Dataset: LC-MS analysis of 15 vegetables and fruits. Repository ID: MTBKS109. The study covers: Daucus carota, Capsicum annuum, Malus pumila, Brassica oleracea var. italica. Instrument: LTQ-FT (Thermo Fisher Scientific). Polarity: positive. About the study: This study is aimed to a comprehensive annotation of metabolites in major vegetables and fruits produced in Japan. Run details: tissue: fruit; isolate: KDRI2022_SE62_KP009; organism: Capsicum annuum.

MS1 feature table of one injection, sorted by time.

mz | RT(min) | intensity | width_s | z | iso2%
575.745 | 51.34 | 5.1e4 | 13 | - | -
771.374 | 51.34 | 4.2e4 | 23 | - | -
383.170 | 51.40 | 9.1e4 | 19 | - | -
625.324 | 51.40 | 6.2e4 | 21 | - | -
493.243 | 51.40 | 5.5e4 | 15 | - | -
607.313 | 51.40 | 2.9e4 | 27 | - | -
753.371 | 51.40 | 2.7e4 | 18 | - | -
545.227 | 51.44 | 3.4e4 | 11 | - | -
593.333 | 51.44 | 3.1e4 | 31 | - | -
1120.607 | 51.44 | 2.8e4 | 16 | - | -
429.266 | 51.44 | 1.7e4 | 24 | - | -
897.273 | 51.47 | 4.7e4 | 14 | - | -
881.276 | 51.47 | 4.7e4 | 18 | - | -
479.102 | 51.47 | 4.5e4 | 18 | - | -
547.203 | 51.47 | 4.0e4 | 18 | 2 | -
644.364 | 51.50 | 1.6e5 | 15 | 1 | -
465.284 | 51.50 | 1.4e5 | 15 | 1 | -
555.156 | 51.50 | 1.4e5 | 60 | 1 | -
249.060 | 51.50 | 1.4e5 | 15 | - | -
688.303 | 51.50 | 1.0e5 | 18 | - | -
659.168 | 51.50 | 1.0e5 | 11 | - | -
605.456 | 51.50 | 9.8e4 | 9 | - | -
1153.523 | 51.50 | 9.2e4 | 18 | - | -
713.337 | 51.50 | 9.1e4 | 11 | - | -
290.087 | 51.50 | 7.9e4 | 15 | - | -
1171.538 | 51.50 | 7.3e4 | 13 | - | -
521.150 | 51.50 | 7.2e4 | 15 | - | -
717.207 | 51.50 | 6.9e4 | 18 | 1 | -
573.467 | 51.50 | 6.4e4 | 9 | - | -
685.220 | 51.50 | 6.3e4 | 11 | - | -
641.153 | 51.50 | 6.2e4 | 11 | - | -
497.114 | 51.50 | 5.9e4 | 9 | - | -
893.400 | 51.50 | 5.5e4 | 9 | - | -
375.092 | 51.50 | 5.4e4 | 18 | - | -
541.175 | 51.50 | 4.9e4 | 38 | - | -
1154.541 | 51.50 | 4.8e4 | 22 | - | -
753.535 | 51.50 | 4.7e4 | 9 | - | -
231.050 | 51.50 | 3.8e4 | 11 | - | -
875.387 | 51.50 | 3.7e4 | 28 | - | -
359.097 | 51.50 | 2.8e4 | 9 | - | -
